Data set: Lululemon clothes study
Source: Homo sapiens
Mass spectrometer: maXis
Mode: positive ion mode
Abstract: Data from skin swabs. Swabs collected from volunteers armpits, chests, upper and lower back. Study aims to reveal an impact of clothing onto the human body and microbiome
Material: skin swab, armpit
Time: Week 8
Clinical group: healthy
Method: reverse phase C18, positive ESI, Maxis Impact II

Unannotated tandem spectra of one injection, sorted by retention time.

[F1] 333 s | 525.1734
peak_mz	Rel. Int.
97.026	4
110.104	4
111.088	4
119.085	4
125.061	4
135.080	5
135.119	4
144.107	4
154.050	5
155.085	4
155.113	5
157.098	8
175.101	4
181.121	5
183.091	4
205.157	4
212.072	4
221.147	4
233.226	4
249.171	5
265.182	6
277.161	5
281.176	4
299.226	4
308.180	4
315.179	4
337.116	4
348.264	4
357.244	4
393.245	6
412.256	4
471.206	5
505.367	10
523.273	4
523.321	8
525.175	100

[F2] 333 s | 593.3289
peak_mz	Rel. Int.
107.090	14
121.102	21
127.112	18
151.111	15
165.092	18
173.125	14
189.089	17
196.128	14
235.115	14
265.159	14
275.126	67
275.192	15
276.125	24
277.134	15
284.150	14
295.206	15
313.179	17
331.189	14
335.188	16
337.105	19
351.209	15
353.205	15
369.145	15
377.190	35
385.222	23
386.329	15
391.210	18
398.177	15
411.181	27
500.249	16
548.255	14
555.350	14
575.335	14
579.322	15
591.310	28
593.330	100

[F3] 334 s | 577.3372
peak_mz	Rel. Int.
131.071	30
142.113	27
163.069	25
171.113	25
177.091	32
191.137	36
195.142	26
209.150	44
212.133	28
224.132	26
227.127	25
232.136	26
241.145	30
244.129	26
251.130	30
265.142	27
267.161	30
271.074	26
277.176	42
309.125	30
337.103	27
348.204	26
393.222	26
401.271	26
405.238	30
418.221	27
444.243	26
445.251	27
461.285	28
508.335	27
520.316	33
524.372	26
557.340	38
561.303	35
575.316	38
577.336	100

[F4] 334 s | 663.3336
peak_mz	Rel. Int.
129.081	13
137.134	8
151.040	8
157.088	8
221.114	11
223.090	10
227.144	8
233.193	8
242.160	8
245.070	8
247.104	8
249.112	15
255.106	9
256.163	9
266.188	8
289.191	9
312.189	8
349.163	11
353.187	11
374.233	8
387.211	8
387.258	8
395.242	9
423.196	15
423.238	8
437.217	18
451.272	8
469.275	9
475.233	17
476.239	9
477.277	8
498.233	8
506.321	9
644.283	8
661.385	22
663.337	100

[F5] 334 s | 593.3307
peak_mz	Rel. Int.
99.037	16
107.086	13
123.042	15
142.125	13
147.096	13
147.118	14
161.054	12
194.088	13
203.102	12
221.110	15
245.137	14
247.149	13
251.124	13
266.250	14
275.126	100
276.127	27
291.148	13
291.206	17
295.230	13
324.203	13
337.102	29
337.235	13
339.242	13
359.249	16
371.111	12
377.192	15
378.196	17
417.281	14
442.221	13
575.336	13
575.370	16
590.352	19
591.306	14
591.350	31
591.394	13
593.329	61

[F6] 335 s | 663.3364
peak_mz	Rel. Int.
95.086	15
117.056	13
136.086	13
173.094	18
185.090	17
187.133	18
188.151	12
189.037	12
189.111	15
219.117	16
227.171	14
249.108	36
253.100	14
287.183	14
306.142	13
307.167	13
309.135	14
335.189	15
339.218	15
352.248	13
355.132	13
355.301	13
357.210	18
369.272	16
381.193	23
387.254	15
391.216	13
419.202	19
429.273	14
443.308	14
475.227	14
571.652	13
579.358	13
660.432	13
661.401	14
663.339	100

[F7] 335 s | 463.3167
peak_mz	Rel. Int.
123.074	13
139.051	51
147.118	13
152.116	15
153.081	16
159.106	14
193.157	13
197.139	17
202.159	13
203.106	13
204.183	16
212.127	17
233.156	15
239.078	13
243.209	14
247.126	13
249.158	19
255.090	19
285.004	13
287.210	15
295.175	16
301.155	14
320.199	13
383.208	14
399.239	13
403.344	13
412.216	14
421.175	15
421.231	29
425.308	13
429.228	13
443.350	13
445.301	30
460.264	13
461.284	23
463.316	100

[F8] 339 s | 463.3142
peak_mz	Rel. Int.
77.032	14
97.063	16
138.061	18
139.050	40
147.142	15
149.125	16
167.108	15
182.805	14
189.105	30
207.179	20
218.206	19
221.119	24
231.157	15
236.109	21
239.136	14
247.172	16
249.105	16
259.159	15
267.180	14
271.225	21
277.154	15
290.150	16
305.216	16
328.282	15
334.211	14
340.223	15
341.183	15
351.224	15
363.163	16
367.177	18
411.177	20
424.278	21
445.347	14
455.742	20
461.285	21
463.317	100

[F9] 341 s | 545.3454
peak_mz	Rel. Int.
109.091	20
149.093	20
163.100	20
171.074	19
171.134	27
213.119	19
233.080	34
239.090	21
254.140	21
261.118	25
267.157	19
272.138	20
278.193	19
289.181	21
291.191	18
303.186	24
306.163	20
320.157	18
329.208	25
357.116	24
367.182	18
387.219	21
403.253	26
404.241	19
429.263	18
446.277	18
471.344	31
487.296	27
491.359	20
512.235	19
523.761	20
525.335	21
527.427	20
533.367	20
543.321	24
545.346	100

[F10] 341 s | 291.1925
peak_mz	Rel. Int.
95.890	14
101.039	34
101.097	24
107.049	28
107.072	28
121.065	26
133.088	35
133.104	35
135.080	28
145.050	12
151.096	26
159.109	33
161.054	26
163.110	28
184.173	36
185.096	43
195.137	29
199.056	24
204.140	34
219.181	29
231.208	18
232.139	25
237.218	21
255.234	29
256.227	26
262.210	17
275.215	43
276.204	20
277.028	22
278.183	18
291.195	100

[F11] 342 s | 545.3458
peak_mz	Rel. Int.
85.065	24
95.082	29
111.048	24
125.057	27
143.108	27
155.068	28
165.090	25
190.087	23
197.153	24
213.108	24
220.131	28
227.132	26
235.134	26
237.172	23
237.230	24
269.205	43
273.216	26
275.195	39
276.204	24
277.151	24
281.157	31
303.194	24
313.168	23
329.203	31
372.233	25
373.238	36
392.732	23
404.252	40
426.192	23
431.260	28
465.280	31
469.301	24
526.385	38
543.330	39
543.401	24
545.343	100

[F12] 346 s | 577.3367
peak_mz	Rel. Int.
127.067	12
135.118	11
141.094	11
157.083	13
165.041	13
178.087	13
183.080	12
193.122	14
194.123	12
211.078	12
213.128	12
227.156	11
233.077	12
243.206	13
249.146	21
273.184	12
275.125	18
293.188	13
295.206	13
307.225	15
309.195	17
317.181	17
350.203	11
351.262	12
361.194	14
377.187	17
403.214	11
439.212	12
443.270	15
539.342	12
541.383	15
574.305	18
575.299	27
575.353	22
575.362	17
577.335	100

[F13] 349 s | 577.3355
peak_mz	Rel. Int.
93.071	20
100.047	20
125.094	27
133.101	20
143.107	21
156.081	22
159.114	21
179.132	20
184.102	20
221.119	25
231.129	20
233.122	20
249.119	21
275.129	63
275.178	21
277.132	22
278.143	22
291.138	24
293.213	20
305.180	21
307.096	34
307.185	30
309.205	20
317.127	22
333.198	20
361.196	45
377.225	32
394.205	23
412.191	21
421.174	22
431.516	21
461.238	21
571.275	21
575.313	37
575.796	20
577.331	100

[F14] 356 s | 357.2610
peak_mz	Rel. Int.
81.073	18
96.944	15
97.099	16
105.010	14
105.034	41
107.071	22
109.105	15
133.101	14
141.080	17
161.140	17
163.076	100
167.071	22
174.144	16
188.148	15
194.106	21
211.142	16
217.116	14
218.188	18
221.193	14
246.141	16
246.237	18
263.233	28
265.130	16
266.221	19
269.250	18
273.704	21
291.196	21
293.236	14
313.179	16
315.166	19
315.209	19
332.300	16
348.205	23
355.155	22
355.211	14
357.262	98

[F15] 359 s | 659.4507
peak_mz	Rel. Int.
149.091	56
155.148	61
203.106	56
227.142	86
237.166	54
253.164	56
253.204	71
297.248	54
307.133	66
308.212	53
326.168	68
353.221	54
365.140	97
393.221	54
393.262	56
417.275	56
429.262	93
431.273	68
435.331	69
438.349	54
442.328	56
454.337	61
464.221	63
470.330	80
476.230	54
481.342	58
486.327	59
487.359	61
505.345	56
542.323	54
581.407	81
623.438	88
624.432	100
639.440	63
644.335	76
657.389	63

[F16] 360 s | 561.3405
peak_mz	Rel. Int.
97.101	15
123.044	15
123.085	14
149.059	14
175.154	14
180.077	22
191.094	15
193.122	16
194.092	18
203.114	14
221.089	16
245.142	18
249.140	18
249.181	15
259.133	14
275.105	14
275.127	16
278.150	15
280.174	15
291.138	15
291.193	100
292.196	16
303.151	22
319.188	16
321.155	14
337.112	14
343.194	15
345.206	33
346.207	15
347.217	22
419.254	16
445.251	37
504.262	16
545.355	14
559.331	22
561.342	76

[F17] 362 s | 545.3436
peak_mz	Rel. Int.
94.064	35
129.093	30
141.120	32
149.054	28
149.096	31
160.887	32
163.082	30
184.132	35
193.144	39
200.156	28
233.102	28
261.112	28
277.141	33
280.186	30
281.187	30
291.199	28
303.199	39
307.157	41
338.287	32
343.228	28
349.160	51
369.302	34
371.258	28
392.724	38
399.199	31
403.254	32
404.265	28
415.278	49
421.269	34
429.259	37
457.214	30
477.291	29
489.330	33
543.248	29
543.331	64
545.349	100

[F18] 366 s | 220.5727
peak_mz	Rel. Int.
105.034	100
106.037	27
121.104	17
161.097	25
163.080	57
164.990	18
179.002	31
179.029	27
189.207	10
194.975	15
196.031	21
196.949	12
197.011	13
203.109	16
209.060	35
212.983	34
215.021	30

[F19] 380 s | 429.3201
peak_mz	Rel. Int.
97.105	10
109.103	13
115.069	11
119.090	12
155.078	10
176.075	9
182.023	8
209.049	8
211.000	8
215.138	10
221.134	10
224.174	10
229.145	10
231.017	9
255.094	9
255.183	9
265.250	14
279.034	11
288.135	8
301.114	8
309.132	8
309.275	22
317.206	9
319.213	9
321.212	8
323.311	9
333.298	8
373.132	9
375.324	12
378.269	10
387.144	9
413.308	8
427.293	11
427.340	8
427.369	8
429.323	100

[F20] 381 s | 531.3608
peak_mz	Rel. Int.
110.070	24
145.079	36
181.121	23
189.127	27
193.147	30
203.091	24
207.098	29
223.131	26
225.161	31
230.125	23
259.078	29
272.154	27
274.155	23
275.208	41
291.157	25
297.132	24
306.152	34
323.260	26
331.204	39
352.232	28
367.162	43
373.243	24
377.278	27
389.261	37
433.288	33
451.355	36
452.365	26
452.554	30
457.273	26
458.300	24
471.311	26
512.333	30
529.298	28
529.351	46
529.816	46
531.365	100

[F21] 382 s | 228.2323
peak_mz	Rel. Int.
88.076	15
99.083	8
100.079	9
117.060	3
123.146	12
127.103	12
133.094	15
160.981	12
173.133	11
205.166	12
209.049	11
209.222	9
228.233	100

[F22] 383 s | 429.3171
peak_mz	Rel. Int.
95.084	15
109.099	19
115.037	14
133.099	15
139.111	17
177.128	19
183.029	18
214.180	21
215.026	25
215.128	13
227.072	21
233.184	19
242.201	28
243.041	18
247.157	14
252.109	14
255.211	15
308.705	15
309.278	75
310.281	17
325.984	21
327.157	13
333.287	16
339.174	21
343.180	16
345.234	19
348.264	24
351.251	18
356.206	19
359.260	15
369.168	15
389.165	18
407.161	15
409.354	16
427.258	19
429.318	100

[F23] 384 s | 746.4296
peak_mz	Rel. Int.
107.089	3
123.045	3
151.109	4
177.110	3
231.133	3
235.168	4
241.198	4
397.169	3
433.231	3
441.724	4
444.214	3
453.327	4
464.251	3
506.353	4
529.318	3
633.356	3
649.330	5
649.449	100
650.450	49
651.450	9
652.471	4
666.413	4
729.416	7
730.415	4

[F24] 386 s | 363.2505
peak_mz	Rel. Int.
97.099	14
126.097	7
133.083	8
160.083	13
162.105	11
177.086	12
179.146	9
182.189	7
234.070	13
241.219	15
249.130	13
257.248	10
265.133	7
277.095	12
281.201	9
303.181	10
311.107	13
315.237	17
323.135	10
327.193	15
339.145	7
344.214	8
347.191	18
347.265	10
347.298	10
349.242	7
361.231	10
361.378	10
363.250	100

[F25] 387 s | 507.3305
peak_mz	Rel. Int.
89.058	7
99.079	7
118.094	7
119.086	6
125.095	6
131.096	7
137.131	6
143.106	6
144.102	7
149.097	8
151.067	9
169.119	7
189.119	8
211.133	7
213.111	6
221.137	7
240.098	7
245.154	7
253.220	8
270.115	7
277.217	13
284.187	8
291.159	8
293.246	6
310.278	7
421.218	10
429.318	11
432.692	6
450.329	7
451.331	6
463.783	8
468.297	10
468.791	9
471.292	6
471.340	15
507.330	100

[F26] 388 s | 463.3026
peak_mz	Rel. Int.
89.045	6
89.062	7
93.070	6
121.102	4
146.100	6
149.130	4
153.125	5
154.127	5
173.002	6
177.160	5
188.151	5
191.143	7
193.122	5
197.128	5
199.083	6
203.072	5
211.067	5
214.098	5
223.093	5
249.083	5
251.203	5
283.164	5
287.197	5
294.974	5
304.177	5
377.197	9
384.195	4
385.242	5
385.288	4
424.767	5
446.277	5
447.287	5
461.260	5
461.309	9
461.363	4
463.303	100

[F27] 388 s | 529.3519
peak_mz	Rel. Int.
89.060	16
96.048	14
109.068	15
123.078	14
149.098	21
161.044	17
190.139	14
193.158	13
204.109	14
215.144	13
303.193	15
308.166	13
315.197	17
321.237	14
329.243	14
333.168	15
371.234	15
393.242	14
403.236	15
411.282	14
413.261	47
415.280	23
415.725	20
467.330	15
467.728	17
471.309	21
472.261	15
473.321	23
478.723	15
484.270	17
487.842	14
511.348	20
526.367	14
527.337	32
527.418	17
529.351	100

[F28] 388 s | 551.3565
peak_mz	Rel. Int.
89.060	17
113.133	22
133.084	30
165.057	17
171.132	15
191.104	19
193.086	25
209.137	15
215.195	14
235.128	22
237.132	17
238.142	14
249.128	17
282.203	15
287.126	16
321.666	15
327.190	16
334.121	15
334.284	14
337.109	25
338.686	19
371.244	15
406.197	19
422.247	14
431.256	16
452.359	15
459.295	19
473.347	24
474.341	15
476.347	15
512.812	16
513.368	17
527.071	16
548.380	15
549.346	16
551.356	100

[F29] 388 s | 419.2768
peak_mz	Rel. Int.
85.104	5
89.062	9
105.031	9
127.035	6
130.065	5
163.077	16
173.131	5
175.096	6
191.135	6
208.017	4
217.075	7
222.965	6
245.076	7
250.165	5
261.179	5
279.180	6
291.155	6
300.955	5
301.249	5
307.188	5
312.679	8
328.141	8
330.175	10
331.063	5
348.208	5
355.222	7
366.324	6
380.248	7
383.167	6
385.277	5
401.183	6
403.260	6
403.288	7
417.185	6
417.302	7
419.276	100

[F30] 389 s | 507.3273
peak_mz	Rel. Int.
89.063	26
97.069	12
107.086	14
109.061	13
119.086	14
125.096	13
131.071	15
133.085	13
143.108	38
153.098	15
159.117	21
163.115	13
165.134	12
177.111	12
183.113	21
189.166	16
199.108	17
232.124	13
242.282	13
247.201	13
271.153	13
273.226	15
307.227	13
327.211	13
385.274	16
429.319	14
430.328	16
433.293	14
446.290	14
455.358	14
461.774	14
473.331	14
489.362	32
505.312	19
505.348	13
507.332	100

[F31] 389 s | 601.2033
peak_mz	Rel. Int.
99.117	11
117.097	12
125.097	10
145.120	12
171.101	10
175.115	10
183.080	11
183.107	12
222.112	12
231.133	15
233.079	37
261.113	11
261.231	10
267.265	12
271.199	11
281.181	11
298.173	11
321.237	11
349.283	10
381.094	30
385.195	10
393.052	15
413.276	10
415.255	10
437.211	11
453.276	13
455.224	10
475.713	15
479.164	30
483.331	11
518.361	16
541.251	12
585.414	10
599.352	19
599.388	15
601.207	100

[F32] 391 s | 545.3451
peak_mz	Rel. Int.
111.122	13
119.090	13
121.065	15
124.030	12
151.118	14
181.054	12
187.144	14
199.148	12
203.174	12
220.066	13
220.172	13
238.102	16
250.102	13
251.073	12
259.162	12
271.124	13
271.160	12
285.236	14
303.193	14
308.152	13
311.261	16
329.208	26
330.212	23
339.240	12
345.206	16
348.230	13
355.289	13
387.252	14
403.247	15
422.185	14
465.336	14
489.301	14
511.357	14
542.357	14
543.331	20
545.346	100

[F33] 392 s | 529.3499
peak_mz	Rel. Int.
95.047	10
101.079	10
109.103	9
115.039	9
133.088	25
147.118	12
149.057	9
187.131	9
203.123	11
205.123	9
223.119	9
231.096	11
235.088	15
251.143	9
261.153	15
267.151	10
293.209	9
298.941	10
321.212	9
331.226	10
413.266	48
414.270	13
415.281	19
453.303	10
471.306	24
496.581	11
509.333	12
509.400	11
509.430	9
510.369	10
510.419	10
526.344	11
527.335	48
527.434	11
527.473	12
529.349	100

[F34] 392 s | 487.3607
peak_mz	Rel. Int.
89.056	8
92.054	6
97.101	6
121.104	7
143.093	6
167.074	6
169.082	6
173.125	6
193.169	7
195.098	7
207.021	8
211.148	7
219.136	6
271.165	8
276.154	7
283.158	10
285.145	6
289.167	6
301.168	6
309.241	7
356.232	8
367.204	8
378.700	7
387.234	7
397.248	7
407.273	6
407.352	6
411.254	9
438.190	6
451.314	8
453.335	7
470.152	8
471.301	6
485.291	10
485.343	12
487.363	100

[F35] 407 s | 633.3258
peak_mz	Rel. Int.
95.076	3
137.143	4
141.143	3
171.147	3
202.105	3
213.050	4
239.091	4
261.111	4
265.103	3
308.680	3
313.107	4
321.243	3
324.259	3
337.082	3
350.187	3
373.146	3
410.361	3
417.243	3
437.325	4
443.374	3
448.302	3
465.249	3
489.297	4
513.374	11
514.376	7
530.380	4
553.365	5
553.427	5
554.373	3
577.776	4
599.386	3
601.362	3
613.376	3
631.373	4
631.444	4
633.323	100

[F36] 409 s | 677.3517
peak_mz	Rel. Int.
127.112	3
133.097	3
155.105	3
161.130	3
214.174	3
219.181	4
222.112	4
223.146	4
240.182	3
265.094	3
319.231	3
339.281	4
353.149	3
358.235	3
377.264	3
380.275	3
390.235	3
482.255	3
529.364	3
535.407	3
546.239	3
554.391	3
557.403	10
558.406	7
559.404	5
573.370	4
579.877	3
581.431	3
592.456	3
593.523	4
597.469	5
644.435	4
655.927	3
675.364	3
675.431	4
677.353	100

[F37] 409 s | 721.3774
peak_mz	Rel. Int.
133.088	3
161.097	3
195.059	4
203.123	3
240.169	3
250.232	4
265.101	5
267.157	3
283.118	3
309.304	3
339.233	3
374.210	3
383.187	4
403.013	3
415.258	3
451.264	3
453.348	4
465.329	3
473.332	3
501.275	3
520.731	3
547.343	3
559.858	3
560.801	3
575.454	3
601.429	19
602.434	5
603.434	3
615.432	3
620.442	4
631.654	3
641.485	4
642.490	4
687.429	3
719.478	5
721.378	100

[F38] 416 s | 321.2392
peak_mz	Rel. Int.
91.056	10
107.074	14
133.099	12
139.060	17
139.984	7
161.130	17
179.103	13
183.139	20
197.159	15
201.124	14
263.195	20
270.154	13
275.195	12
279.154	14
319.220	11
321.238	100

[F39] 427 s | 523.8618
peak_mz	Rel. Int.
125.132	39
127.112	39
135.103	41
145.098	45
146.095	49
166.066	37
177.115	42
183.094	45
185.123	43
197.072	38
221.131	41
233.074	42
241.250	96
254.140	42
270.316	51
283.173	43
289.059	41
306.250	38
311.268	41
323.067	38
329.300	45
377.223	53
403.244	42
443.341	42
444.260	61
445.251	41
447.261	43
485.141	50
491.125	38
493.829	42
515.350	100
515.842	42
516.343	45
520.521	45
521.309	38
522.361	39

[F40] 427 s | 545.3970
peak_mz	Rel. Int.
123.040	16
133.085	17
170.991	16
181.041	13
185.082	19
208.117	15
227.177	12
237.221	17
240.184	13
249.086	18
255.224	21
259.168	21
271.127	22
273.180	19
277.861	21
309.276	14
329.213	16
331.164	22
337.196	14
349.264	20
352.259	22
362.268	14
377.205	16
383.103	14
385.285	19
401.263	16
447.296	16
496.532	16
511.343	18
515.277	12
523.201	15
526.392	23
537.348	18
538.872	18
543.421	16
545.404	100
